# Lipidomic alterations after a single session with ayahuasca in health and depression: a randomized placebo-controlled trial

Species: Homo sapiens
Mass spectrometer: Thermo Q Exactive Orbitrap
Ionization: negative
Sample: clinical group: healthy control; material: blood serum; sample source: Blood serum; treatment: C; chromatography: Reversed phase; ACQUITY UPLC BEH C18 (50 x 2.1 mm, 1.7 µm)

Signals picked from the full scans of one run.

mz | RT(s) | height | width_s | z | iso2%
391.3155 | 411 | 9.5e4 | 18 | - | -
230.9346 | 411 | 8.4e4 | 20 | - | -
469.3118 | 412 | 8.7e4 | 10 | - | -
137.0275 | 412 | 3.3e5 | 23 | - | -
217.0172 | 412 | 1.3e5 | 9 | - | -
316.9249 | 412 | 9.1e4 | 24 | - | -
188.8975 | 414 | 2.7e5 | 119 | - | -
221.8001 | 414 | 1.3e5 | 8 | - | -
457.9983 | 414 | 1.1e5 | 69 | - | -
327.2540 | 414 | 8.7e4 | 20 | - | -
200.9451 | 415 | 1.5e5 | 28 | - | -
236.9530 | 415 | 1.3e5 | 37 | - | -
141.0625 | 415 | 1.3e5 | 17 | - | -
339.2903 | 415 | 1.1e5 | 52 | - | -
165.0407 | 415 | 9.5e4 | 20 | - | -
568.2262 | 415 | 9.2e4 | 7 | - | -
298.1564 | 415 | 8.6e4 | 7 | - | -
111.0200 | 415 | 8.6e4 | 20 | - | -
333.1555 | 418 | 9.8e4 | 25 | - | -
136.8630 | 419 | 9.6e4 | 28 | - | -
428.9150 | 419 | 9.6e4 | 69 | - | -
141.0112 | 420 | 2.8e5 | 34 | - | -
130.9922 | 420 | 2.1e5 | 84 | - | -
146.9599 | 420 | 1.5e5 | 10 | - | -
637.3524 | 421 | 1.2e5 | 10 | - | -
129.0193 | 421 | 9.2e4 | 17 | - | -
140.9862 | 421 | 9.2e4 | 33 | - | -
712.3356 | 422 | 1.3e5 | 9 | - | -
142.0121 | 422 | 1.1e5 | 49 | - | -
540.3291 | 423 | 2.0e5 | 7 | - | -
336.8937 | 423 | 1.3e5 | 32 | - | -
636.3492 | 424 | 3.9e5 | 12 | - | -
141.0608 | 424 | 1.4e5 | 28 | - | -
480.3094 | 424 | 1.2e5 | 11 | - | -
127.0765 | 424 | 8.7e4 | 10 | - | -
199.1339 | 425 | 1.6e5 | 77 | - | -
530.3014 | 425 | 1.2e5 | 11 | - | -
465.3347 | 425 | 9.4e4 | 4 | - | -
393.2779 | 426 | 2.3e5 | 7 | - | -
255.9605 | 426 | 1.0e5 | 68 | - | -
513.3032 | 426 | 9.4e4 | 43 | - | -
125.9001 | 427 | 1.3e5 | 13 | - | -
171.0663 | 427 | 8.8e4 | 39 | - | -
283.1916 | 427 | 8.7e4 | 24 | - | -
442.8663 | 428 | 1.4e5 | 102 | - | -
230.0280 | 428 | 9.7e4 | 67 | - | -
219.9991 | 428 | 9.0e4 | 33 | - | -
568.9476 | 428 | 9.0e4 | 5 | - | -
136.8630 | 428 | 8.8e4 | 6 | - | -
403.3067 | 428 | 8.8e4 | 7 | - | -
218.9632 | 428 | 1.1e5 | 35 | - | -
431.2284 | 430 | 1.0e5 | 43 | - | -
118.0411 | 430 | 9.5e4 | 53 | - | -
599.2153 | 431 | 9.3e4 | 8 | - | -
424.8562 | 431 | 8.7e4 | 69 | - | -
356.9769 | 431 | 9.5e4 | 97 | - | -
329.1604 | 431 | 8.9e4 | 16 | - | -
127.9965 | 433 | 1.1e5 | 93 | - | -
249.1496 | 433 | 8.9e4 | 36 | - | -
459.2603 | 433 | 8.6e4 | 6 | - | -
217.0896 | 434 | 1.3e5 | 28 | - | -
171.0200 | 434 | 1.1e5 | 7 | - | -
290.9059 | 435 | 9.3e4 | 23 | - | -
216.9156 | 436 | 1.1e5 | 4 | - | -
614.9843 | 436 | 1.1e5 | 9 | - | -
378.9851 | 436 | 1.1e5 | 7 | - | -
401.2180 | 436 | 1.0e5 | 24 | - | -
816.5756 | 436 | 8.9e4 | 11 | - | -
146.9598 | 436 | 1.5e5 | 12 | - | -
408.8696 | 436 | 1.0e5 | 43 | - | -
142.9098 | 436 | 9.3e4 | 31 | - | -
479.3228 | 436 | 8.7e4 | 7 | - | -
838.5601 | 437 | 9.7e4 | 14 | - | -
581.3651 | 438 | 2.4e5 | 12 | - | -
406.9361 | 441 | 8.8e4 | 30 | - | -
156.9514 | 441 | 9.2e4 | 12 | - | -
381.3374 | 441 | 9.0e4 | 79 | - | -
375.2024 | 441 | 8.6e4 | 28 | - | -
146.9598 | 442 | 1.5e5 | 8 | - | -
300.2626 | 442 | 1.1e5 | 11 | - | -
146.9610 | 442 | 1.0e5 | 4 | - | -
274.9622 | 442 | 9.2e4 | 26 | - | -
410.1632 | 442 | 8.6e4 | 4 | - | -
259.1187 | 444 | 1.0e5 | 27 | - | -
178.9631 | 445 | 1.1e5 | 19 | - | -
136.8630 | 446 | 9.9e4 | 9 | - | -
569.2221 | 446 | 8.8e4 | 17 | - | -
183.0329 | 447 | 9.8e4 | 33 | - | -
173.1182 | 447 | 1.5e5 | 11 | - | -
165.0407 | 447 | 9.4e4 | 23 | - | -
415.2336 | 447 | 9.2e4 | 20 | - | -
531.2834 | 447 | 8.6e4 | 3 | - | -
619.3002 | 448 | 2.0e5 | 7 | 1 | -
125.9000 | 448 | 1.1e5 | 13 | - | -
408.8698 | 448 | 9.4e4 | 12 | - | -
204.0263 | 448 | 9.2e4 | 13 | - | -
240.9454 | 448 | 9.0e4 | 19 | - | -
420.2968 | 449 | 3.1e5 | 7 | 1 | -
140.9720 | 449 | 1.3e5 | 19 | - | -
257.1030 | 449 | 1.2e5 | 56 | - | -
